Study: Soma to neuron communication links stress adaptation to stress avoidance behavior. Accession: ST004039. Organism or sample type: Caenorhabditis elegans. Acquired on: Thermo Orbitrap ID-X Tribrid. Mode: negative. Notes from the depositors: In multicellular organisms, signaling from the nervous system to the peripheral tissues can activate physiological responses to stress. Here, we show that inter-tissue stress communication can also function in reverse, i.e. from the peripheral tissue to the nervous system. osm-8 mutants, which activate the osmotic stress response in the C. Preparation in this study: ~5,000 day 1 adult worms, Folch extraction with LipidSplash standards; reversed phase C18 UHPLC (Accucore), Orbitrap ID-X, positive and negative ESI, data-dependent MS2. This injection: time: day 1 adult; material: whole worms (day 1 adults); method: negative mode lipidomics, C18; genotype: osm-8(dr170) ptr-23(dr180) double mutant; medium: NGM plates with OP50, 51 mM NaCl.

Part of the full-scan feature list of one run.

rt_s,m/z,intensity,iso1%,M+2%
37,257.819,3.0e5,-,-
37,255.822,2.8e5,-,-
38,313.097,1.3e5,-,-
38,335.127,6.7e4,-,-
39,460.136,2.1e5,21,-
39,317.139,1.9e5,-,-
39,282.084,1.4e5,-,-
39,293.080,1.3e5,-,-
39,333.111,1.1e5,-,-
39,349.106,9.6e4,-,-
39,467.182,8.8e4,-,-
39,289.093,7.1e4,-,-
39,263.950,7.0e4,-,-
39,281.103,6.8e4,-,-
39,337.106,6.8e4,-,-
39,514.018,6.6e4,-,-
39,365.101,6.4e4,-,-
39,309.134,6.2e4,-,-
39,291.064,4.8e4,-,-
39,367.116,4.8e4,-,-
39,381.192,4.6e4,-,-
39,385.296,4.6e4,-,-
41,427.032,3.4e5,28,-
41,341.099,2.9e5,-,-
41,382.129,2.0e5,-,-
41,278.995,1.8e5,-,-
41,412.980,1.4e5,-,-
41,397.156,1.3e5,-,-
41,367.029,1.3e5,-,-
41,275.069,1.2e5,-,-
41,380.032,9.2e4,-,-
41,353.137,8.6e4,-,-
41,263.069,8.5e4,-,-
41,277.085,7.9e4,-,-
41,280.992,7.9e4,-,-
41,351.121,7.8e4,-,-
41,409.163,7.5e4,-,-
41,323.090,6.7e4,-,-
41,297.111,5.7e4,-,-
41,325.106,5.0e4,-,-
41,415.270,4.6e4,-,-
41,320.099,4.6e4,-,-
41,375.130,4.5e4,-,-
42,332.059,8.6e4,-,-
42,365.137,8.0e4,-,-
42,300.182,7.2e4,-,-
42,381.132,6.7e4,-,-
42,400.213,5.4e4,-,-
42,339.121,5.0e4,-,-
42,321.111,4.2e4,-,-
44,296.082,2.0e5,-,-
44,356.103,1.9e5,-,-
44,494.334,1.2e5,-,-
44,277.108,9.8e4,-,-
44,311.113,8.4e4,-,-
44,291.124,4.6e4,-,-
44,379.153,4.3e4,-,-
45,319.059,2.6e5,-,-
45,300.193,1.9e5,-,-
45,385.088,1.6e5,-,-
45,295.118,1.4e5,-,-
45,284.124,5.5e4,-,-
45,291.077,4.4e4,-,-
47,297.134,3.0e5,-,-
47,485.193,2.4e5,-,-
47,583.360,2.4e5,-,-
47,500.192,2.2e5,-,-
47,414.213,1.6e5,-,-
47,324.109,1.6e5,-,-
47,346.196,1.5e5,-,-
47,307.011,1.4e5,-,-
47,256.155,1.3e5,-,-
47,282.171,8.7e4,-,-
47,314.233,8.6e4,-,-
47,334.166,6.1e4,-,-
47,293.103,5.7e4,-,-
47,275.129,5.5e4,-,-
47,251.092,5.1e4,-,-
47,266.176,4.5e4,-,-
48,421.140,9.1e4,-,-
48,319.155,7.2e4,-,-
50,271.191,3.7e5,-,-
50,274.039,2.9e5,-,-
50,331.212,2.4e5,-,-
50,253.144,2.2e5,19,-
50,283.155,1.9e5,-,-
50,397.140,1.9e5,26,-
50,443.146,1.1e5,-,-
50,302.985,1.1e5,-,-
50,377.255,1.1e5,-,-
50,339.145,1.0e5,-,-
50,673.429,8.3e4,-,-
50,340.213,6.2e4,-,-
50,265.108,6.0e4,-,-
50,625.429,5.7e4,-,-
52,263.129,2.9e5,20,-
52,256.192,2.5e5,-,-
52,269.139,1.8e5,-,-
52,288.197,1.8e5,-,-
52,460.136,1.6e5,-,-
